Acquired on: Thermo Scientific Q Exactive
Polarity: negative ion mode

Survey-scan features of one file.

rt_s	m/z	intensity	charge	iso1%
140	267.232	5.0e5	-	-
140	480.278	4.7e5	1	25
140	539.503	4.3e5	1	42
140	339.254	3.1e5	1	15
140	199.097	2.2e5	-	-
140	535.472	1.8e5	1	56
140	303.066	1.7e5	-	-
140	375.220	1.4e5	-	-
140	187.097	1.2e5	-	-
141	348.177	1.8e5	-	-
141	559.473	1.6e5	1	30
141	115.004	1.4e5	-	-
141	335.151	1.1e5	-	-
141	142.020	1.1e5	-	-
141	515.304	4.1e5	1	32
141	451.151	2.1e5	-	-
141	333.001	1.9e5	-	-
141	249.185	1.8e5	-	-
141	142.957	1.6e5	-	-
141	112.972	1.4e5	-	-
141	315.625	1.2e5	-	-
141	96.960	6.1e5	-	-
141	182.046	5.5e5	-	-
141	341.269	5.4e5	1	23
141	351.220	5.1e5	1	28
141	171.102	3.7e5	-	-
141	288.610	2.9e5	2	46
141	107.036	2.8e5	-	-
141	132.057	2.5e5	-	-
141	120.057	2.0e5	-	-
141	239.201	1.6e5	-	-
141	107.025	1.4e5	-	-
141	124.052	1.2e5	-	-
142	511.472	5.6e5	1	36
142	275.201	2.3e5	-	-
142	115.007	2.1e5	-	-
142	189.165	1.8e5	-	-
142	337.236	1.5e5	-	-
142	537.488	1.5e5	-	-
142	141.020	1.4e5	-	-
142	569.278	1.3e5	-	-
142	370.169	1.3e5	-	-
142	95.952	1.2e5	-	-
142	303.606	7.0e5	2	34
142	301.237	3.5e5	-	-
142	143.071	2.0e5	-	-
142	279.385	2.0e5	-	-
142	293.611	1.8e5	-	-
142	366.210	1.5e5	-	-
142	510.129	1.3e5	-	-
142	294.984	1.2e5	-	-
142	279.007	1.2e5	-	-
142	328.162	2.9e5	-	-
142	286.184	2.4e5	-	-
142	249.150	2.1e5	-	-
142	145.052	1.3e5	-	-
142	215.165	1.2e5	-	-
143	294.619	9.2e5	2	36
143	251.201	3.5e5	-	-
143	271.228	1.2e5	-	-
143	341.133	1.2e5	-	-
143	289.616	5.1e5	2	39
143	275.045	1.2e5	-	-
143	272.168	2.0e5	-	-
143	343.227	1.9e5	-	-
143	313.239	1.6e5	-	-
143	124.984	1.6e5	-	-
143	161.913	1.1e5	-	-
144	199.090	6.6e5	-	-
144	163.040	1.8e5	-	-
144	357.150	1.8e5	-	-
144	679.316	2.1e5	1	43
144	121.031	1.9e5	-	-
144	237.185	1.7e5	-	-
144	255.360	4.3e5	-	-
144	399.187	1.9e5	-	-
144	255.133	1.7e5	-	-
144	328.664	1.5e5	-	-
145	223.170	6.0e5	-	-
145	225.186	2.4e5	-	-
145	578.246	1.3e5	-	-
145	287.222	1.2e5	-	-
145	258.153	7.3e5	1	17
145	193.080	1.6e5	-	-
145	149.024	2.5e5	-	-
145	199.592	1.3e5	-	-
145	213.186	8.2e5	1	15
145	385.172	3.8e5	1	18
145	186.072	1.4e5	-	-
145	319.228	1.3e5	-	-
146	697.290	9.4e5	1	46
146	293.175	7.9e5	1	21
146	545.314	2.6e5	-	-
146	401.200	1.7e5	-	-
146	356.172	1.2e5	-	-
146	341.170	4.1e5	2	38
146	291.124	3.8e5	1	17
146	323.622	3.4e5	-	-
146	149.133	2.1e5	-	-
146	101.981	1.6e5	-	-
146	178.568	1.2e5	-	-
146	456.922	1.2e5	-	-
147	315.196	2.5e5	-	-
147	246.133	1.5e5	-	-
147	225.056	1.2e5	-	-
147	454.925	1.4e5	-	-
147	324.124	1.2e5	-	-
148	243.125	3.9e5	-	-
148	371.156	3.4e5	1	28
148	197.154	2.5e5	-	-
148	422.961	1.3e5	-	-
148	269.212	9.0e5	-	-
148	188.951	2.2e5	-	-
148	357.140	2.0e5	-	-
148	334.162	1.7e5	2	40
148	406.949	1.4e5	-	-
148	329.169	1.3e5	-	-
148	408.946	1.2e5	-	-
148	178.067	8.2e5	-	-
148	420.964	1.9e5	-	-
148	190.948	1.5e5	-	-
148	313.181	1.3e5	-	-
149	240.106	6.9e5	1	16
149	270.215	1.5e5	-	-
149	250.145	5.1e5	-	-
149	149.009	2.7e5	-	-
149	531.299	2.3e5	-	-
149	357.101	2.1e5	-	-
150	185.154	7.5e5	1	11
150	230.122	4.2e5	-	-
150	327.154	3.2e5	2	33
150	81.046	2.3e5	-	-
150	166.040	2.1e5	-	-
150	183.139	1.2e5	-	-
150	517.337	1.1e5	-	-
150	299.259	6.1e5	1	21
150	257.176	4.8e5	1	19
150	335.152	2.8e5	2	36
150	417.195	1.5e5	-	-
150	297.118	8.8e5	-	-
150	261.149	1.2e5	-	-
152	247.170	6.3e5	1	17
152	219.175	4.0e5	-	-
152	107.036	2.7e5	-	-
152	88.004	2.2e5	-	-
152	276.029	1.4e5	-	-
152	134.036	1.4e5	-	-
152	107.025	1.1e5	-	-
153	461.249	5.1e5	2	69
153	329.154	2.4e5	-	-
153	274.048	1.4e5	-	-
153	491.184	1.3e5	-	-
153	159.066	1.2e5	-	-
153	381.112	1.2e5	-	-
153	274.098	1.2e5	-	-
153	500.139	2.5e5	-	-
153	295.228	2.4e5	-	-
153	269.610	2.2e5	2	41
153	377.176	1.5e5	-	-
153	264.138	1.4e5	-	-
153	183.102	1.3e5	-	-
153	329.086	1.2e5	-	-
153	283.079	8.8e5	1	18
153	216.106	8.0e5	-	-
153	72.009	3.6e5	-	-
153	311.222	2.2e5	-	-
153	263.130	1.7e5	-	-
153	387.239	1.4e5	-	-
153	317.130	1.4e5	-	-
153	345.185	1.2e5	-	-
153	87.009	4.9e5	-	-
153	402.020	3.7e5	-	-
153	169.123	2.7e5	-	-
153	367.212	2.1e5	-	-
153	434.006	1.9e5	-	-
153	147.012	1.8e5	-	-
153	407.187	1.8e5	-	-
153	272.231	1.4e5	-	-
153	253.087	1.4e5	-	-
153	241.181	1.3e5	-	-
153	80.012	1.2e5	-	-
153	923.503	1.1e5	-	-
153	187.134	1.1e5	-	-
154	211.134	8.3e5	1	12
154	253.144	8.0e5	1	15
154	221.154	4.9e5	1	12
154	188.035	4.5e5	-	-
154	315.075	4.2e5	-	-
154	165.894	2.8e5	-	-
154	96.977	2.5e5	-	-
154	191.108	2.1e5	-	-
154	443.247	2.1e5	-	-
154	254.882	2.0e5	-	-
154	269.118	1.8e5	-	-
154	208.007	1.4e5	-	-
154	457.226	1.3e5	-	-
154	231.160	1.3e5	-	-
154	252.884	1.2e5	-	-
154	314.078	6.6e5	-	-
154	91.022	4.1e5	-	-
154	246.991	4.0e5	-	-
154	115.921	3.9e5	-	-
154	172.142	3.2e5	-	-
154	542.242	2.7e5	-	-
154	513.415	2.3e5	-	-
154	297.614	2.1e5	-	-
154	222.091	1.8e5	-	-
154	159.102	1.7e5	-	-
154	120.017	1.6e5	-	-
154	400.305	1.5e5	-	-
154	614.544	1.4e5	-	-
154	301.166	8.1e5	-	-
154	417.596	7.2e5	1	25
154	109.041	6.8e5	-	-
154	153.092	6.5e5	-	-
154	86.025	6.2e5	-	-
154	92.025	4.2e5	-	-
154	132.057	4.1e5	-	-
154	91.030	3.6e5	-	-
154	82.030	3.1e5	-	-
154	96.009	2.9e5	-	-
154	209.154	2.5e5	-	-
154	123.056	2.4e5	-	-
154	163.896	2.2e5	-	-
154	586.513	1.9e5	-	-
154	125.036	1.8e5	-	-
154	124.052	1.7e5	-	-
155	485.385	7.1e5	1	36
155	417.047	6.5e5	1	24
155	515.431	5.8e5	-	-
155	267.090	5.7e5	-	-
155	467.244	3.8e5	-	-
155	501.415	3.1e5	-	-
155	97.041	1.9e5	-	-
155	461.290	9.3e5	1	39
155	390.040	6.1e5	-	-
155	417.590	5.9e5	-	-
155	445.043	3.7e5	-	-
155	445.352	3.2e5	-	-
155	359.165	3.2e5	-	-
155	217.144	2.8e5	-	-
155	494.258	2.8e5	-	-
155	359.047	2.2e5	-	-
155	237.092	1.9e5	-	-
155	133.992	1.8e5	-	-
155	228.160	1.6e5	-	-
155	413.018	6.1e5	-	-
155	447.041	4.9e5	-	-
155	178.844	3.9e5	-	-
155	417.040	2.9e5	-	-
155	141.092	2.9e5	-	-
155	483.368	2.4e5	-	-
155	459.331	1.9e5	-	-
155	371.065	1.9e5	-	-
155	335.088	1.6e5	-	-
155	428.112	1.5e5	-	-
156	440.227	9.4e5	-	-
156	437.289	8.0e5	1	33
156	390.547	7.4e5	-	-
156	420.329	6.6e5	-	-
156	585.509	5.3e5	-	-
156	687.577	4.4e5	1	64
156	417.602	4.1e5	-	-
156	613.541	3.5e5	-	-
156	100.986	3.1e5	-	-
156	402.293	2.9e5	-	-
156	144.975	2.3e5	-	-
156	182.825	2.3e5	-	-
156	516.434	2.2e5	-	-
156	372.275	9.4e5	-	-
156	659.546	9.1e5	-	-
156	486.124	8.0e5	-	-
156	415.016	7.0e5	-	-
156	511.256	2.1e5	-	-
156	243.053	2.1e5	-	-
156	463.306	2.1e5	-	-
156	429.195	6.5e5	-	-
156	667.532	4.0e5	-	-
156	227.165	1.7e5	-	-
156	343.149	1.7e5	-	-
156	141.020	1.2e5	-	-
157	532.366	9.4e5	-	-
157	531.272	9.1e5	-	-
157	395.274	7.9e5	-	-
157	510.289	5.2e5	-	-
157	719.568	5.1e5	1	46
157	569.336	4.2e5	-	-
157	237.149	3.0e5	-	-
157	393.301	3.0e5	-	-
157	97.450	3.0e5	-	-
157	335.189	2.8e5	-	-
157	663.368	2.4e5	-	-
157	164.035	2.4e5	-	-
157	259.075	1.2e5	-	-
157	250.993	1.1e5	-	-
157	270.928	8.8e5	-	-
157	510.252	6.9e5	-	-
157	554.316	5.5e5	-	-
157	289.101	4.2e5	-	-
157	487.127	3.0e5	-	-
157	180.842	2.6e5	-	-
157	156.005	1.9e5	-	-
157	297.047	3.3e5	-	-
157	560.398	1.7e5	-	-
157	117.019	6.4e5	-	-
157	660.549	4.7e5	-	-
157	85.029	4.0e5	-	-
157	161.009	3.8e5	-	-
157	132.057	3.2e5	-	-
157	533.370	3.1e5	-	-
157	118.041	3.0e5	-	-
157	532.275	2.8e5	-	-
157	82.041	2.5e5	-	-
157	192.078	2.4e5	-	-
157	242.061	2.3e5	-	-
157	227.129	2.2e5	-	-
157	110.036	1.2e5	-	-
158	163.076	9.4e5	-	-
158	381.193	9.0e5	-	-
158	122.025	4.3e5	-	-
158	215.015	4.1e5	-	-
158	204.086	2.5e5	-	-
158	403.190	2.3e5	-	-
158	150.002	2.2e5	-	-
158	121.031	2.2e5	-	-
158	223.134	7.8e5	-	-
158	509.289	4.4e5	-	-
158	349.167	3.9e5	-	-
158	83.014	2.8e5	-	-
158	154.993	2.7e5	-	-
158	99.045	2.0e5	-	-
158	489.306	2.0e5	-	-
158	771.505	3.4e5	-	-
158	461.118	3.4e5	-	-
158	127.004	3.0e5	-	-
158	463.116	2.7e5	-	-
158	451.205	2.6e5	-	-
158	173.118	2.2e5	-	-
158	331.275	1.9e5	-	-
158	394.270	1.9e5	-	-
158	197.048	1.1e5	-	-
159	371.281	4.6e5	-	-
159	260.083	3.1e5	-	-
159	453.203	2.6e5	-	-
159	382.196	2.0e5	-	-
159	616.295	2.0e5	-	-
159	313.238	1.9e5	-	-
159	186.103	1.8e5	-	-
159	415.202	4.9e5	-	-
159	105.046	3.6e5	-	-
159	250.001	3.3e5	-	-
159	107.050	2.7e5	-	-
159	831.525	2.3e5	-	-
159	243.196	2.2e5	-	-
159	179.035	8.3e5	-	-
159	393.267	6.7e5	-	-
159	145.087	5.8e5	-	-
159	264.008	2.9e5	-	-
159	460.197	2.6e5	-	-
159	114.020	2.1e5	-	-
159	165.020	1.8e5	-	-
159	80.965	1.7e5	-	-
159	479.110	1.5e5	-	-
160	149.061	6.4e5	-	-
160	828.404	5.9e5	-	-
160	280.127	5.1e5	-	-
160	213.149	3.9e5	-	-
160	397.185	3.4e5	-	-
160	144.111	2.9e5	-	-
160	180.033	2.2e5	-	-
160	772.509	2.0e5	-	-
160	215.092	2.0e5	-	-
160	269.610	1.6e5	-	-
160	239.129	1.5e5	-	-
160	200.075	6.8e5	-	-
160	499.292	6.7e5	-	-
160	133.066	5.4e5	-	-
160	145.050	4.4e5	-	-
160	451.169	3.8e5	-	-
160	481.254	3.0e5	-	-
160	333.228	2.3e5	-	-
160	419.301	2.2e5	-	-
160	350.090	2.2e5	-	-
160	347.244	1.8e5	-	-
160	237.092	1.8e5	-	-
160	194.906	1.8e5	-	-
160	887.421	5.4e5	1	63
160	321.174	5.3e5	-	-
160	401.327	3.8e5	-	-
160	472.884	3.8e5	-	-
160	126.017	3.5e5	-	-
160	450.177	3.3e5	-	-
160	473.541	3.1e5	-	-
160	483.251	2.3e5	-	-
160	483.273	2.2e5	-	-
160	456.202	2.0e5	-	-
160	288.619	1.9e5	-	-
160	97.029	1.7e5	-	-
160	315.196	1.6e5	-	-
160	117.056	1.5e5	-	-
